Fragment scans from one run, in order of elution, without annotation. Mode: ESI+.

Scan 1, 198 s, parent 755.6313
219.172 ... 999 | 411.245 ... 897 | 755.638 ... 727 | 329.238 ... 268 | 695.526 ... 147 | 695.499 ... 109 | 711.548 ... 105 | 471.249 ... 86 | 367.287 ... 76 | 711.483 ... 74.

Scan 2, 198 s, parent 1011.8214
1011.810 ... 999 | 667.519 ... 573 | 951.628 ... 42 | 727.536 ... 38 | 951.758 ... 36 | 309.210 ... 30 | 727.561 ... 28 | 951.689 ... 24 | 727.487 ... 18 | 951.588 ... 17.

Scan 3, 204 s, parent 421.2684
386.335 ... 999 | 404.345 ... 597 | 421.271 ... 313 | 169.025 ... 278 | 257.000 ... 52 | 112.999 ... 50 | 339.207 ... 37 | 101.058 ... 32 | 143.119 ... 32 | 198.951 ... 28.

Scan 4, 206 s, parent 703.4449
703.444 ... 999 | 301.141 ... 180 | 425.323 ... 120 | 485.276 ... 40 | 467.269 ... 32 | 662.302 ... 23 | 616.183 ... 11 | 643.328 ... 9 | 617.182 ... 7 | 184.077 ... 7.

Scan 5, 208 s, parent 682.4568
682.457 ... 999 | 665.346 ... 190 | 637.353 ... 156 | 59.062 ... 86 | 600.408 ... 75 | 665.462 ... 65 | 531.272 ... 65 | 119.085 ... 55 | 622.203 ... 44 | 545.256 ... 43.

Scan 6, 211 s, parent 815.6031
413.267 ... 999 | 815.600 ... 497 | 425.324 ... 201.

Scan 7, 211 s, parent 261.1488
98.977 ... 999 | 158.993 ... 697 | 139.997 ... 561 | 159.999 ... 500 | 159.031 ... 498 | 226.181 ... 357 | 178.060 ... 316 | 99.980 ... 316 | 59.066 ... 243 | 244.168 ... 123.

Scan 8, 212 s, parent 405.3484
387.332 ... 999 | 405.344 ... 453 | 323.227 ... 128 | 323.215 ... 88 | 364.266 ... 55 | 370.328 ... 45 | 386.336 ... 34 | 71.087 ... 29 | 59.059 ... 27 | 103.063 ... 23.

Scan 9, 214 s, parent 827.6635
425.323 ... 999 | 651.497 ... 537 | 827.657 ... 388 | 437.193 ... 266 | 532.280 ... 215 | 531.268 ... 119 | 549.298 ... 47 | 437.337 ... 37 | 199.011 ... 23.

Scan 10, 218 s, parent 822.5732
822.568 ... 999 | 371.259 ... 225 | 389.269 ... 213 | 353.250 ... 151 | 745.467 ... 53 | 415.215 ... 45 | 431.259 ... 37 | 184.073 ... 31 | 629.536 ... 30 | 629.516 ... 27.

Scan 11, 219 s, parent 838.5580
838.565 ... 999 | 820.549 ... 175 | 184.073 ... 108 | 778.490 ... 6.

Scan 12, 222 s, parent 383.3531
301.141 ... 999 | 109.100 ... 458 | 365.337 ... 138 | 127.111 ... 96 | 67.054 ... 41 | 239.237 ... 35 | 323.232 ... 29 | 81.070 ... 29.

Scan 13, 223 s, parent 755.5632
480.279 ... 999 | 498.289 ... 545 | 755.562 ... 495 | 738.537 ... 398 | 462.268 ... 299 | 337.253 ... 63 | 355.264 ... 56 | 126.020 ... 40 | 720.522 ... 23.

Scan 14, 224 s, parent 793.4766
793.481 ... 999 | 219.174 ... 524 | 524.281 ... 132 | 322.102 ... 105 | 759.469 ... 105 | 304.090 ... 80 | 646.305 ... 80 | 540.275 ... 63 | 484.217 ... 54 | 217.160 ... 44.

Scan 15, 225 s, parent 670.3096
653.285 ... 999 | 670.313 ... 264 | 597.220 ... 204 | 541.160 ... 77 | 653.391 ... 21.

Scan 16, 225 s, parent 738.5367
480.275 ... 999 | 738.533 ... 447 | 498.289 ... 436 | 462.266 ... 249 | 337.254 ... 98 | 126.022 ... 89 | 355.261 ... 69 | 319.246 ... 27 | 88.112 ... 23 | 309.259 ... 22.

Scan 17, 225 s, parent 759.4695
759.470 ... 999 | 219.173 ... 260 | 524.277 ... 215 | 742.547 ... 124 | 483.274 ... 102 | 484.285 ... 96 | 482.277 ... 77 | 266.975 ... 76 | 630.346 ... 65 | 184.073 ... 52.

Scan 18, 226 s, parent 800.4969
392.287 ... 999 | 391.284 ... 743 | 393.292 ... 682 | 149.022 ... 235 | 782.522 ... 99 | 150.024 ... 97 | 766.547 ... 96 | 280.161 ... 86 | 167.031 ... 86 | 279.159 ... 70.

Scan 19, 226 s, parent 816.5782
816.574 ... 999 | 665.264 ... 145 | 798.563 ... 135 | 184.072 ... 81 | 799.335 ... 43 | 781.330 ... 29 | 799.368 ... 16 | 133.063 ... 13 | 781.304 ... 10 | 676.441 ... 8.

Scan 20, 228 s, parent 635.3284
635.325 ... 999 | 579.264 ... 138 | 523.201 ... 108 | 219.175 ... 30 | 361.102 ... 23 | 279.114 ... 17 | 467.146 ... 16 | 467.129 ... 15 | 223.054 ... 11 | 573.190 ... 10.

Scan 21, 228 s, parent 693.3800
693.388 ... 999 | 414.271 ... 292 | 415.276 ... 241 | 413.263 ... 125 | 302.145 ... 99 | 301.137 ... 58 | 633.172 ... 54 | 303.149 ... 53 | 59.062 ... 40 | 631.192 ... 14.

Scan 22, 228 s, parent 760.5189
760.510 ... 999 | 502.261 ... 140 | 520.263 ... 121 | 742.532 ... 37 | 148.005 ... 36 | 742.501 ... 35 | 631.324 ... 25 | 484.257 ... 24 | 184.072 ... 19 | 743.465 ... 18.

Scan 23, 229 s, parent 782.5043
782.502 ... 999 | 481.283 ... 179 | 765.549 ... 157 | 480.280 ... 124 | 499.294 ... 102 | 764.527 ... 96 | 463.269 ... 53 | 498.287 ... 49 | 184.071 ... 42 | 462.256 ... 16.

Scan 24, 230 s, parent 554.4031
537.382 ... 999 | 403.306 ... 948 | 385.296 ... 768 | 129.055 ... 90 | 239.238 ... 81 | 519.362 ... 77 | 59.062 ... 65 | 147.064 ... 62 | 69.035 ... 30 | 223.080 ... 30.

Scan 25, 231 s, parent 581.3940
302.148 ... 999 | 303.148 ... 651 | 301.142 ... 647 | 191.154 ... 77 | 59.062 ... 76 | 413.265 ... 69 | 476.221 ... 66 | 564.414 ... 59 | 563.498 ... 51 | 521.338 ... 49.

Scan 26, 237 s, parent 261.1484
98.976 ... 999 | 99.978 ... 708 | 142.035 ... 501 | 160.000 ... 418 | 261.150 ... 388 | 140.008 ... 284 | 201.025 ... 170 | 159.031 ... 151 | 79.053 ... 107 | 159.000 ... 76.

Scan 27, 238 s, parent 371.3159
371.320 ... 999 | 129.055 ... 596 | 268.975 ... 246 | 259.193 ... 228 | 111.044 ... 199 | 241.181 ... 169 | 59.061 ... 165 | 147.065 ... 162 | 101.061 ... 127 | 166.951 ... 88.

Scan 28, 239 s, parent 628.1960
371.101 ... 999 | 628.194 ... 960 | 355.069 ... 836 | 445.122 ... 335 | 223.063 ... 235 | 281.050 ... 152 | 429.086 ... 149 | 267.001 ... 139 | 341.017 ... 134 | 297.084 ... 82.

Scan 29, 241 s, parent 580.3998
563.378 ... 999 | 301.141 ... 933 | 302.145 ... 866 | 184.072 ... 844 | 119.085 ... 252 | 562.419 ... 82 | 443.282 ... 46 | 578.583 ... 37 | 429.293 ... 33 | 413.282 ... 32.

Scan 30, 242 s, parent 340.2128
340.212 ... 999 | 128.051 ... 193 | 162.042 ... 52 | 160.022 ... 23 | 102.089 ... 22 | 323.295 ... 21 | 95.085 ... 17 | 59.062 ... 14 | 220.014 ... 11 | 69.070 ... 9.

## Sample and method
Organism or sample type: Mus musculus
Treatment: control diet
Material: plasma
Time: 24 weeks of age
Strain: C57BL/6
Study: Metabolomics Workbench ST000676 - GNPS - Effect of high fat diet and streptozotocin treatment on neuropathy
